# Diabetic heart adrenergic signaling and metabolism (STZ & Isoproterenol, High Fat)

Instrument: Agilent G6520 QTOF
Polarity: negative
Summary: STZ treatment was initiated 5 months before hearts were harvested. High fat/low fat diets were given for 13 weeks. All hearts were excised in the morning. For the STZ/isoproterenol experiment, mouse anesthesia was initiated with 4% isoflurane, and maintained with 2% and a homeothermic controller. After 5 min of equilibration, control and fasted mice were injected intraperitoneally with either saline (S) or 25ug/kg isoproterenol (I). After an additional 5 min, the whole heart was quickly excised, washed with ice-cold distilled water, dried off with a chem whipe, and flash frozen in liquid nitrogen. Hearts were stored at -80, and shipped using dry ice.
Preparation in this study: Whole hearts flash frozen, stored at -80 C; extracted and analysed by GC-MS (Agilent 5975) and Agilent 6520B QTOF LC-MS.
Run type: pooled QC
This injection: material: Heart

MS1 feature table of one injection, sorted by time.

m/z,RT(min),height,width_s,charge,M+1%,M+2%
594.335,2.45,1.1e3,7,-,-,-
968.561,2.45,1.1e3,6,-,-,-
488.257,2.45,1.1e3,9,-,-,-
788.516,2.45,1.1e3,6,-,-,-
78.954,2.45,1.0e3,9,-,-,-
762.505,2.45,9.8e2,8,-,-,-
750.521,2.45,8.6e2,5,-,-,-
1105.694,2.46,4.3e3,6,1,58,23
930.548,2.46,4.3e3,7,1,44,-
596.360,2.46,3.8e3,6,1,40,-
958.579,2.46,3.7e3,7,1,45,-
479.280,2.46,3.4e3,8,-,-,-
1051.611,2.46,3.4e3,9,1,55,-
241.070,2.46,3.4e3,9,-,-,-
918.549,2.46,3.3e3,7,1,45,-
492.288,2.46,3.2e3,9,1,42,-
296.068,2.46,2.6e3,8,-,-,-
124.993,2.46,2.2e3,8,-,-,-
957.565,2.46,2.2e3,6,-,-,-
267.184,2.46,2.1e3,6,-,-,-
942.552,2.46,1.8e3,6,1,61,-
970.577,2.46,1.8e3,7,1,57,90
423.232,2.46,1.8e3,9,-,-,-
636.331,2.46,1.5e3,7,-,-,-
466.285,2.46,1.2e3,10,-,-,-
472.305,2.46,1.1e3,6,-,-,-
444.276,2.46,1.1e3,6,-,-,-
470.290,2.46,9.8e2,5,-,-,-
227.056,2.46,9.4e2,17,-,-,-
839.525,2.46,9.0e2,35,-,-,-
180.008,2.48,4.6e3,9,-,-,-
1081.654,2.48,4.5e3,8,1,54,45
590.290,2.48,4.4e3,6,-,-,-
1025.594,2.48,3.8e3,10,1,59,54
468.229,2.48,3.7e3,9,-,-,-
241.170,2.48,3.3e3,6,-,-,-
492.291,2.48,3.3e3,10,1,41,-
610.377,2.48,2.4e3,6,1,48,-
239.153,2.48,2.3e3,6,-,-,-
332.044,2.48,2.2e3,9,-,-,-
243.184,2.48,1.9e3,6,-,-,-
125.023,2.48,1.7e3,8,-,-,-
430.963,2.48,1.3e3,5,-,-,-
451.261,2.48,1.3e3,9,-,-,-
664.346,2.48,1.3e3,8,-,-,-
526.296,2.48,1.2e3,7,-,-,-
546.294,2.48,1.0e3,11,-,-,-
187.075,2.48,8.5e2,8,-,-,-
618.320,2.50,4.5e3,6,1,38,-
496.261,2.50,4.4e3,9,-,-,-
634.356,2.50,3.0e3,9,1,40,-
974.606,2.50,2.9e3,7,1,57,-
356.087,2.50,2.0e3,8,-,-,-
516.287,2.50,2.0e3,6,-,-,-
491.216,2.50,1.2e3,10,-,-,-
202.097,2.50,9.9e2,11,-,-,-
431.200,2.51,2.7e3,10,1,26,-
467.174,2.51,1.9e3,5,-,-,-
493.186,2.51,1.6e3,12,-,-,-
521.223,2.51,1.2e3,10,-,-,-
616.273,2.53,2.1e3,5,-,-,-
588.239,2.53,1.9e3,5,-,-,-
215.153,2.53,1.8e3,8,-,-,-
581.935,2.53,1.2e3,21,-,-,-
794.920,2.53,8.4e2,4,-,-,-
465.113,2.55,1.0e3,11,-,-,-
844.917,2.55,8.9e2,12,-,-,-
944.905,2.55,8.3e2,11,-,-,-
187.122,2.58,2.5e3,8,-,-,-
263.031,2.58,1.9e3,14,-,-,-
672.518,2.58,1.0e3,28,-,-,-
132.991,2.58,1.0e3,15,-,-,-
253.077,2.58,8.3e2,9,-,-,-
172.948,2.60,2.2e3,68,-,-,-
845.601,2.60,8.3e2,8,-,-,-
263.100,2.61,1.5e3,20,-,-,-
820.573,2.61,9.7e2,8,-,-,-
832.494,2.63,9.2e2,11,-,-,-
112.043,2.65,2.6e3,27,-,-,-
642.525,2.65,9.3e2,6,-,-,-
480.953,2.65,8.6e2,6,-,-,-
848.468,2.66,2.7e3,21,-,-,-
794.536,2.66,1.3e3,8,-,-,-
168.055,2.66,1.3e3,10,-,-,-
154.937,2.68,2.0e3,22,-,-,-
116.954,2.68,1.2e3,19,-,-,-
151.049,2.68,9.0e2,7,-,-,-
850.471,2.70,1.5e3,18,-,-,-
191.063,2.70,8.9e2,20,-,-,-
165.066,2.70,8.5e2,9,-,-,-
248.959,2.71,1.1e3,30,-,-,-
159.093,2.71,9.9e2,14,-,-,-
820.557,2.71,9.8e2,19,1,75,-
514.272,2.73,1.7e3,9,1,54,-
836.482,2.73,1.1e3,18,1,42,-
435.237,2.73,8.2e2,7,-,-,-
301.004,2.74,1.4e3,15,-,-,-
283.096,2.74,1.3e3,7,-,-,-
411.091,2.74,1.1e3,12,-,-,-
258.906,2.74,9.8e2,14,-,-,-
247.035,2.74,8.1e2,15,-,-,-
168.974,2.76,1.0e3,18,-,-,-
856.497,2.76,8.5e2,22,1,73,-
233.060,2.76,8.4e2,12,-,-,-
304.048,2.78,2.0e3,34,-,-,-
168.052,2.78,2.0e3,9,-,-,-
322.976,2.78,1.2e3,18,-,-,-
818.593,2.78,1.1e3,7,-,-,-
657.554,2.78,9.9e2,6,-,-,-
824.469,2.78,8.2e2,6,-,-,-
271.081,2.79,9.2e2,11,-,-,-
772.490,2.79,9.1e2,25,-,-,-
748.491,2.79,8.6e2,11,-,-,-
838.512,2.81,1.1e3,14,-,-,-
519.094,2.81,9.0e2,12,-,-,-
582.343,2.83,3.3e3,12,-,-,-
110.018,2.83,2.8e3,27,-,-,-
282.026,2.83,2.0e3,27,-,-,-
200.045,2.83,1.8e3,30,-,-,-
401.084,2.83,1.3e3,14,-,-,-
656.143,2.83,9.0e2,12,-,-,-
640.172,2.84,2.2e3,13,1,34,70
331.250,2.84,1.5e3,34,-,-,-
592.340,2.84,1.4e3,25,-,-,-
121.026,2.84,9.0e2,9,-,-,-
152.027,2.84,8.5e2,22,-,-,-
600.196,2.86,2.7e3,15,-,-,-
599.205,2.86,2.3e3,29,-,-,-
1129.466,2.86,9.0e2,10,-,-,-
598.188,2.88,3.5e3,14,-,-,-
560.217,2.88,2.6e3,11,1,39,34
886.524,2.88,1.7e3,35,1,62,-
552.288,2.88,1.3e3,14,-,-,-
271.086,2.88,1.1e3,18,-,-,-
326.094,2.89,4.2e3,28,1,21,-
329.231,2.89,3.4e3,11,1,25,-
214.037,2.89,2.1e3,16,-,-,-
1087.480,2.89,1.6e3,10,1,53,44
289.048,2.89,1.2e3,29,-,-,-
407.140,2.89,9.2e2,19,-,-,-
522.243,2.91,3.6e3,18,-,-,-
266.076,2.91,2.7e3,26,-,-,-
1047.520,2.91,2.6e3,9,1,55,-
606.256,2.91,2.5e3,8,1,31,-
846.586,2.91,9.2e2,31,-,-,-
578.314,2.91,9.2e2,8,-,-,-
1019.575,2.91,9.1e2,9,-,-,-
968.459,2.93,1.4e3,6,-,-,-
505.288,2.93,1.2e3,12,-,-,-
141.008,2.93,1.1e3,78,-,-,-
946.476,2.93,1.1e3,7,-,-,-
409.246,2.93,1.0e3,8,-,-,-
601.201,2.93,9.2e2,13,-,-,-
1001.526,2.94,3.8e3,10,1,61,-
479.163,2.94,1.7e3,8,-,-,-
179.170,2.94,1.3e3,9,-,-,-
985.529,2.94,1.1e3,10,1,52,-
335.211,2.94,1.1e3,4,-,-,-
250.131,2.94,8.9e2,4,-,-,-
961.540,2.96,2.5e3,5,-,-,-
560.224,2.96,2.4e3,14,-,-,-
987.551,2.96,2.0e3,10,1,72,74
300.183,2.96,1.4e3,10,-,-,-
253.079,2.96,1.3e3,49,-,-,-
1023.513,2.96,1.2e3,8,1,51,-
490.299,2.96,1.0e3,12,-,-,-
365.220,2.96,9.6e2,7,-,-,-
484.273,2.96,9.3e2,11,-,-,-
504.286,2.98,3.4e3,14,-,-,-
351.203,2.98,3.4e3,9,1,22,-
395.234,2.98,3.3e3,12,1,22,-
523.246,2.98,1.3e3,24,-,-,-
208.060,2.98,9.5e2,30,-,-,-
558.217,2.99,3.4e3,17,1,31,-
977.528,2.99,3.3e3,9,1,48,-
425.237,2.99,3.3e3,7,-,-,-
498.240,2.99,2.9e3,14,-,-,-
483.287,2.99,2.4e3,5,-,-,-
439.257,2.99,2.3e3,7,-,-,-
140.005,2.99,1.9e3,16,-,-,-
298.168,2.99,1.2e3,11,-,-,-
508.310,2.99,8.6e2,16,-,-,-
979.540,3.01,2.5e3,11,-,-,-
168.979,3.01,1.8e3,10,-,-,-
282.238,3.01,1.8e3,19,-,-,-
937.538,3.01,1.6e3,17,-,-,-
520.236,3.01,1.5e3,15,-,-,-
888.505,3.01,1.1e3,17,-,-,-
177.155,3.01,9.7e2,10,-,-,-
965.559,3.01,8.7e2,13,1,53,-
518.242,3.01,8.6e2,19,-,-,-
536.227,3.03,4.3e3,14,1,53,-
241.061,3.03,3.1e3,13,-,-,-
469.265,3.03,2.5e3,8,1,24,-
193.059,3.03,2.4e3,41,-,-,-
957.558,3.03,2.3e3,11,1,56,-
256.223,3.03,1.8e3,42,-,-,-
939.541,3.03,1.6e3,14,1,42,-
943.577,3.03,1.5e3,10,1,48,-
458.245,3.03,1.3e3,14,1,40,-
999.516,3.03,1.3e3,11,-,-,-
938.529,3.03,1.2e3,31,-,-,-
513.288,3.03,1.1e3,8,-,-,-
496.222,3.03,1.1e3,13,-,-,-
248.960,3.03,1.0e3,33,-,-,-
434.248,3.03,9.3e2,12,-,-,-
223.070,3.03,8.5e2,21,-,-,-
323.175,3.04,4.5e3,7,1,20,-
450.262,3.04,4.1e3,12,1,30,-
981.556,3.04,2.7e3,10,1,51,60
955.542,3.04,1.7e3,13,-,-,-
953.531,3.04,1.4e3,12,-,-,-
915.546,3.04,1.3e3,8,1,52,-
592.335,3.04,1.2e3,8,-,-,-
941.562,3.04,1.1e3,11,-,-,-
959.573,3.06,3.0e3,11,1,51,-
933.559,3.06,3.0e3,11,-,-,-
506.303,3.06,2.8e3,16,1,34,-
534.219,3.06,2.4e3,15,-,-,-
554.221,3.06,2.0e3,18,-,-,-
411.224,3.06,1.9e3,11,-,-,-
931.546,3.06,1.6e3,11,1,42,-
945.592,3.06,1.4e3,13,1,49,-
486.270,3.06,1.1e3,19,-,-,-
499.265,3.06,1.1e3,4,-,-,-
490.308,3.06,9.2e2,6,-,-,-
592.847,3.06,8.4e2,15,-,-,-
411.227,3.08,2.2e3,9,-,-,-
377.220,3.08,2.2e3,8,-,-,-
494.224,3.08,2.0e3,19,-,-,-
917.564,3.08,1.8e3,12,1,56,22
455.255,3.08,1.6e3,10,-,-,-
600.207,3.08,1.2e3,16,-,-,-
889.526,3.08,1.1e3,14,-,-,-
529.281,3.08,1.0e3,10,-,-,-
961.587,3.09,4.6e3,9,-,-,-
510.215,3.09,4.2e3,15,1,30,38
397.208,3.09,3.9e3,9,1,27,-
441.232,3.09,2.8e3,11,-,-,-
263.104,3.09,2.3e3,47,-,-,-
485.261,3.09,1.8e3,12,-,-,-
435.190,3.09,1.3e3,8,-,-,-
556.263,3.09,1.1e3,11,-,-,-
552.200,3.09,1.0e3,8,-,-,-
475.247,3.09,9.8e2,15,-,-,-
272.155,3.09,9.3e2,9,-,-,-
253.205,3.09,9.2e2,16,-,-,-
494.301,3.11,2.6e3,22,1,28,-
318.966,3.11,2.2e3,5,-,-,-
839.469,3.11,2.2e3,8,1,73,-
285.093,3.11,2.2e3,6,-,-,-
936.542,3.11,1.4e3,27,-,-,-
596.199,3.11,1.4e3,17,-,-,-
934.564,3.11,1.3e3,11,-,-,-
223.075,3.11,8.5e2,17,-,-,-
168.056,3.13,2.7e3,35,-,-,-
709.346,3.13,1.3e3,6,1,42,-
562.286,3.13,1.2e3,11,-,-,-
431.094,3.13,1.0e3,16,-,-,-
407.145,3.13,9.4e2,12,-,-,-
110.024,3.14,1.2e3,7,-,-,-
60.989,3.16,1.3e3,28,-,-,-
509.197,3.16,1.3e3,6,-,-,-
337.078,3.16,9.0e2,10,-,-,-
289.127,3.18,2.2e3,26,-,-,-
815.460,3.18,2.2e3,9,1,53,-
426.951,3.18,1.1e3,9,-,-,-
653.274,3.18,9.1e2,15,-,-,-
1186.108,3.19,1.4e3,9,1,41,-
288.150,3.19,8.7e2,26,-,-,-
820.539,3.19,8.6e2,6,-,-,-
569.232,3.21,2.1e3,8,1,34,-
163.051,3.23,4.0e3,49,-,-,-
213.113,3.23,3.1e3,29,-,-,-
280.034,3.23,1.2e3,10,-,-,-
816.464,3.23,1.1e3,9,-,-,-
289.045,3.23,1.1e3,26,-,-,-
794.530,3.23,8.5e2,11,-,-,-
268.970,3.24,3.9e3,8,-,-,-
508.319,3.24,1.3e3,15,-,-,-
602.290,3.24,1.2e3,7,-,-,-
328.171,3.26,2.1e3,11,-,-,-
913.518,3.26,1.2e3,19,-,-,-
592.840,3.26,9.1e2,27,-,-,-
383.127,3.28,2.4e3,8,1,28,49
269.041,3.28,1.4e3,48,-,-,-
786.486,3.28,9.0e2,17,-,-,-
303.189,3.29,2.6e3,9,-,-,-
793.523,3.29,2.1e3,7,-,-,-
492.325,3.29,1.5e3,17,-,-,-
555.220,3.29,1.1e3,15,-,-,-
759.537,3.29,9.3e2,17,-,-,-
863.511,3.31,1.3e3,20,-,-,-
271.082,3.31,1.2e3,28,-,-,-
176.035,3.31,1.0e3,46,-,-,-
208.057,3.31,8.7e2,22,-,-,-
588.408,3.33,1.7e3,12,1,37,-
602.285,3.33,1.3e3,28,-,-,-
789.504,3.33,9.3e2,11,-,-,-
493.325,3.33,8.7e2,14,-,-,-
1007.976,3.33,8.3e2,10,-,-,-
369.106,3.34,3.9e3,20,1,23,34
143.035,3.34,1.9e3,19,-,-,-
418.280,3.34,1.4e3,9,1,34,-
337.167,3.34,8.9e2,12,-,-,-
637.184,3.34,8.3e2,18,1,47,-
736.497,3.34,8.1e2,33,-,-,-
812.481,3.36,1.5e3,31,-,-,-
165.066,3.36,1.4e3,49,-,-,-
110.028,3.36,1.3e3,31,-,-,-
197.017,3.36,9.1e2,18,-,-,-
233.063,3.36,8.2e2,25,-,-,-
434.220,3.38,2.5e3,11,1,36,-
446.316,3.38,2.1e3,7,-,-,-
914.520,3.38,1.6e3,24,1,53,-
590.423,3.39,2.0e3,16,1,45,-
337.080,3.39,1.2e3,39,-,-,-
824.503,3.39,1.2e3,13,-,-,-
789.499,3.39,9.1e2,18,-,-,-
146.022,3.39,8.2e2,11,-,-,-
258.061,3.41,2.9e3,56,-,-,-
912.524,3.41,2.2e3,33,-,-,-
836.508,3.41,1.7e3,20,1,33,-
410.222,3.41,1.0e3,11,-,-,-
813.486,3.41,9.3e2,33,-,-,-
834.489,3.41,9.1e2,38,-,-,-
937.971,3.41,9.0e2,86,-,-,-
355.097,3.42,1.3e3,11,-,-,-
523.262,3.42,1.0e3,14,-,-,-
208.061,3.42,9.4e2,33,-,-,-
219.030,3.42,8.6e2,9,-,-,-
683.565,3.42,8.3e2,42,-,-,-
768.504,3.44,4.2e3,8,-,-,-
820.508,3.44,2.2e3,6,-,-,-
260.058,3.44,1.5e3,28,-,-,-
399.238,3.44,1.4e3,15,-,-,-
269.044,3.44,1.3e3,10,-,-,-
355.102,3.44,8.9e2,10,-,-,-
778.500,3.44,8.8e2,6,-,-,-
843.610,3.44,8.2e2,4,-,-,-
242.066,3.46,4.2e3,40,-,-,-
602.422,3.46,4.0e3,15,1,41,-
243.055,3.46,2.6e3,30,-,-,-
151.052,3.46,2.6e3,55,-,-,-
323.153,3.46,2.2e3,10,-,-,-
465.113,3.46,1.1e3,16,-,-,-
410.132,3.46,1.1e3,41,-,-,-
223.083,3.46,1.1e3,8,-,-,-
530.282,3.46,9.8e2,32,-,-,-
762.491,3.47,1.3e3,37,-,-,-
443.113,3.47,1.3e3,21,-,-,-
276.156,3.47,9.7e2,9,-,-,-
862.524,3.49,3.6e3,37,1,57,-
445.349,3.49,1.8e3,33,-,-,-
560.411,3.49,1.1e3,15,1,47,-
278.042,3.49,9.1e2,32,-,-,-
870.513,3.49,9.0e2,16,-,-,-
832.482,3.49,8.7e2,34,-,-,-
843.488,3.51,3.4e3,17,1,52,-
409.293,3.51,2.9e3,12,1,29,-
283.017,3.51,1.7e3,30,-,-,-
283.123,3.51,1.6e3,10,-,-,-
247.036,3.51,8.6e2,19,-,-,-
915.523,3.51,8.1e2,15,-,-,-
222.087,3.52,3.6e3,55,-,-,-
846.579,3.52,1.3e3,46,1,59,-
474.343,3.52,1.2e3,13,-,-,-
642.534,3.52,1.1e3,21,-,-,-
684.571,3.52,1.1e3,13,-,-,-
315.121,3.52,1.1e3,12,-,-,-
461.344,3.52,8.4e2,15,-,-,-
407.136,3.52,8.2e2,13,-,-,-
309.142,3.54,1.5e3,13,-,-,-
176.035,3.54,1.2e3,27,-,-,-
360.205,3.54,9.8e2,13,-,-,-
620.574,3.54,8.8e2,48,-,-,-
211.068,3.56,1.6e3,24,-,-,-
351.236,3.56,1.2e3,11,-,-,-
384.207,3.56,8.9e2,7,-,-,-
383.280,3.57,2.9e3,12,-,-,-
114.023,3.57,2.7e3,31,-,-,-
869.507,3.57,1.7e3,51,-,-,-
285.086,3.57,1.7e3,35,-,-,-
384.277,3.57,1.0e3,7,-,-,-
209.073,3.59,3.2e3,11,-,-,-
874.529,3.59,2.8e3,49,-,-,-
575.429,3.59,9.5e2,24,-,-,-
802.523,3.61,9.3e2,18,-,-,-
163.057,3.61,8.1e2,6,-,-,-
828.524,3.62,2.4e3,18,1,58,23
385.293,3.62,1.9e3,15,-,-,-
339.094,3.62,8.4e2,10,-,-,-
211.070,3.64,1.6e3,17,-,-,-
212.077,3.64,1.2e3,17,-,-,-
575.434,3.64,1.2e3,10,-,-,-
393.237,3.64,9.4e2,13,-,-,-
815.510,3.66,4.3e3,49,-,-,-
343.246,3.66,3.1e3,16,-,-,-
875.530,3.66,1.6e3,34,-,-,-
986.567,3.67,1.5e3,26,-,-,-
